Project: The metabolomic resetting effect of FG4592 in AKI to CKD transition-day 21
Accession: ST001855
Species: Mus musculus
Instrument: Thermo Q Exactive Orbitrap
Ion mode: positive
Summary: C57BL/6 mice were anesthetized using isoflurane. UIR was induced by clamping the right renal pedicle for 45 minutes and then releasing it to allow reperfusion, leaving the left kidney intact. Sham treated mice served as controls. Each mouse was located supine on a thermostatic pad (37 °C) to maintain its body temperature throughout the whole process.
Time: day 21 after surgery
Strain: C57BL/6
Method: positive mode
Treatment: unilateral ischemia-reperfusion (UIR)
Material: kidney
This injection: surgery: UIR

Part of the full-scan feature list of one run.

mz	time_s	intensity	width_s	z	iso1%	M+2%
270.1	176	2.1e5	6	-	-	-
129.1	178	6.2e5	28	-	-	-
213.1	178	3.1e5	21	-	-	-
111.1	178	2.8e5	60	-	-	-
202.2	178	2.0e5	25	-	-	-
241.2	179	8.0e5	24	-	-	-
155.0	179	5.0e5	10	-	-	-
136.0	179	5.0e5	65	-	-	-
140.1	179	3.7e5	24	-	-	-
222.1	179	3.7e5	14	1	22	-
202.1	179	2.4e5	32	-	-	-
131.1	181	3.3e6	8	-	-	-
284.1	181	2.7e6	18	1	12	-
171.1	181	2.0e6	21	-	-	-
152.1	181	1.9e6	6	-	-	-
259.1	181	1.8e6	8	-	-	-
287.2	181	1.6e6	16	1	12	-
143.0	181	1.1e6	105	-	-	-
111.1	181	8.1e5	8	-	-	-
198.1	181	5.2e5	8	-	-	-
230.0	181	4.7e5	9	-	-	-
271.0	181	4.6e5	8	-	-	-
171.1	181	4.5e5	9	-	-	-
247.0	181	3.2e5	8	-	-	-
249.1	181	3.0e5	22	-	-	-
167.1	181	2.3e5	19	-	-	-
113.0	182	2.5e6	6	-	-	-
144.1	182	1.0e6	6	1	16	-
182.0	182	6.1e5	6	-	-	-
162.1	182	3.7e5	9	-	-	-
169.1	182	3.2e5	10	-	-	-
98.1	182	2.9e5	15	-	-	-
167.0	182	2.6e5	24	-	-	-
117.0	182	2.5e5	19	-	-	-
205.1	184	2.6e6	25	-	-	-
152.1	184	1.9e6	10	-	-	-
114.1	184	9.3e5	64	-	-	-
130.1	184	8.5e5	11	1	16	-
182.1	184	5.4e5	15	-	-	-
237.2	184	5.1e5	19	-	-	-
137.1	184	4.4e5	21	-	-	-
153.1	184	4.3e5	10	-	-	-
187.1	184	3.4e5	22	-	-	-
222.1	184	3.3e5	22	-	-	-
202.1	184	2.5e5	22	-	-	-
252.1	184	2.4e5	21	-	-	-
143.1	184	2.2e5	17	-	-	-
232.1	184	2.2e5	16	-	-	-
277.1	184	2.2e5	7	-	-	-
115.0	185	6.0e5	17	-	-	-
138.0	185	5.8e5	16	-	-	-
150.1	185	4.2e5	6	-	-	-
182.1	185	4.1e5	9	-	-	-
162.1	185	3.9e5	18	-	-	-
140.1	185	3.3e5	9	-	-	-
155.1	185	3.0e5	28	-	-	-
121.1	185	3.0e5	28	-	-	-
248.1	185	3.0e5	12	-	-	-
220.1	185	2.8e5	15	-	-	-
264.1	185	2.3e5	7	-	-	-
113.1	185	2.2e5	19	-	-	-
117.1	185	2.1e5	10	-	-	-
153.0	187	3.8e6	6	-	-	-
276.1	187	3.1e6	7	1	14	-
150.0	187	2.1e6	6	-	-	-
144.1	187	8.8e5	13	-	-	-
132.1	187	5.0e5	6	-	-	-
248.1	187	3.5e5	9	-	-	-
156.1	187	2.5e5	26	-	-	-
101.1	187	2.5e5	19	-	-	-
111.1	188	8.6e5	6	-	-	-
198.1	188	5.8e5	10	-	-	-
231.2	188	5.3e5	13	-	-	-
202.2	188	5.1e5	7	-	-	-
537.2	188	4.0e5	10	-	-	-
249.1	188	3.8e5	33	-	-	-
232.2	188	2.6e5	6	-	-	-
125.1	188	2.3e5	4	-	-	-
140.1	189	3.4e5	8	-	-	-
268.1	189	2.5e5	16	-	-	-
211.1	189	2.1e5	29	-	-	-
104.1	191	1.8e6	11	-	-	-
133.1	191	9.4e5	7	-	-	-
111.1	191	5.8e5	7	-	-	-
166.1	191	5.1e5	10	-	-	-
99.1	191	4.0e5	13	-	-	-
121.1	191	3.5e5	10	-	-	-
400.2	191	3.3e5	8	-	-	-
99.0	191	3.1e5	16	-	-	-
187.1	191	3.0e5	11	-	-	-
167.0	191	2.8e5	158	-	-	-
194.1	191	2.3e5	4	-	-	-
259.1	191	2.2e5	7	-	-	-
123.1	192	3.7e6	7	-	-	-
410.3	192	3.1e6	14	1	24	4
102.1	192	1.3e6	14	-	-	-
202.2	192	1.1e6	6	-	-	-
199.2	192	1.0e6	16	-	-	-
156.0	192	8.7e5	8	1	21	-
111.1	192	8.4e5	6	-	-	-
129.1	192	7.2e5	8	-	-	-
281.2	192	5.5e5	194	-	-	-
100.0	192	4.7e5	177	-	-	-
140.0	192	4.5e5	28	-	-	-
282.1	192	4.4e5	13	-	-	-
163.0	192	3.9e5	106	-	-	-
160.1	192	3.4e5	42	-	-	-
173.1	192	3.2e5	6	-	-	-
217.2	192	2.9e5	27	-	-	-
98.1	192	2.7e5	17	-	-	-
143.1	192	2.2e5	6	-	-	-
146.1	192	2.2e5	7	-	-	-
167.1	192	2.1e5	35	-	-	-
123.1	194	3.2e6	9	-	-	-
205.1	194	2.7e6	7	-	-	-
154.0	194	7.8e5	11	-	-	-
83.1	194	4.5e5	8	-	-	-
150.1	194	4.4e5	10	-	-	-
133.1	194	3.6e5	6	-	-	-
112.1	194	2.4e5	26	-	-	-
242.1	194	2.4e5	19	-	-	-
86.1	194	2.3e5	7	-	-	-
133.1	195	8.6e5	6	-	-	-
160.0	195	6.8e5	6	-	-	-
133.1	195	4.7e5	6	-	-	-
230.1	195	4.0e5	11	-	-	-
140.0	195	3.9e5	6	-	-	-
270.0	195	3.3e5	7	-	-	-
112.1	195	3.1e5	43	-	-	-
139.1	195	3.0e5	8	-	-	-
173.1	195	2.9e5	16	-	-	-
115.1	195	2.9e5	8	-	-	-
139.1	195	2.3e5	22	-	-	-
201.1	195	2.2e5	7	-	-	-
154.0	197	1.1e6	6	1	20	-
144.1	197	9.8e5	9	-	-	-
111.1	197	7.7e5	7	-	-	-
130.1	197	7.6e5	10	-	-	-
237.2	197	5.2e5	17	-	-	-
136.0	197	3.8e5	6	-	-	-
154.0	197	2.3e5	10	-	-	-
194.1	197	2.2e5	10	-	-	-
123.1	198	3.3e6	9	-	-	-
154.0	198	3.2e6	7	1	7	-
264.1	198	1.2e6	14	1	10	-
196.1	198	1.1e6	13	-	-	-
206.0	198	7.9e5	12	-	-	-
153.1	198	5.2e5	7	-	-	-
176.0	198	4.1e5	9	-	-	-
131.1	198	3.7e5	14	-	-	-
246.1	198	3.4e5	17	-	-	-
128.1	198	3.3e5	10	-	-	-
283.0	198	2.9e5	7	-	-	-
135.1	198	2.8e5	10	-	-	-
125.1	198	2.7e5	20	-	-	-
171.1	199	1.9e6	7	1	10	-
119.1	199	5.8e5	32	-	-	-
150.1	199	3.6e5	7	-	-	-
145.0	201	2.6e6	28	-	-	-
102.1	201	1.8e6	20	1	5	-
190.1	201	5.3e5	9	-	-	-
221.1	201	5.1e5	19	-	-	-
99.1	201	3.9e5	10	-	-	-
88.1	201	3.0e5	46	-	-	-
169.1	201	2.6e5	7	-	-	-
258.1	201	2.1e5	15	-	-	-
205.1	202	2.6e6	13	-	-	-
114.0	202	1.4e6	273	-	-	-
128.1	202	1.2e6	6	-	-	-
144.1	202	1.0e6	22	-	-	-
224.1	202	9.4e5	10	-	-	-
160.1	202	4.5e5	33	-	-	-
277.1	202	4.1e5	22	1	23	-
187.1	202	3.2e5	18	-	-	-
84.1	202	2.3e5	27	-	-	-
162.1	202	2.1e5	67	-	-	-
229.2	204	6.4e5	15	-	-	-
140.0	204	3.3e5	16	-	-	-
148.1	204	3.2e5	13	-	-	-
135.1	204	2.4e5	13	-	-	-
123.1	205	3.1e6	20	-	-	-
171.1	205	2.0e6	6	-	-	-
176.0	205	1.3e6	12	-	-	-
130.1	205	6.6e5	7	-	-	-
83.1	205	4.4e5	23	-	-	-
131.1	205	3.6e5	16	-	-	-
98.0	205	2.7e5	6	-	-	-
199.1	205	2.4e5	101	-	-	-
179.1	205	2.3e5	25	-	-	-
111.1	207	8.5e5	45	-	-	-
127.1	207	8.3e5	6	-	-	-
223.1	207	6.1e5	204	-	-	-
153.1	207	4.0e5	15	-	-	-
137.1	207	3.6e5	29	-	-	-
117.1	207	2.8e5	12	-	-	-
221.2	207	2.7e5	23	-	-	-
115.1	207	2.5e5	18	-	-	-
150.0	208	2.2e6	29	-	-	-
326.1	208	1.1e6	18	1	18	-
199.2	208	9.4e5	32	-	-	-
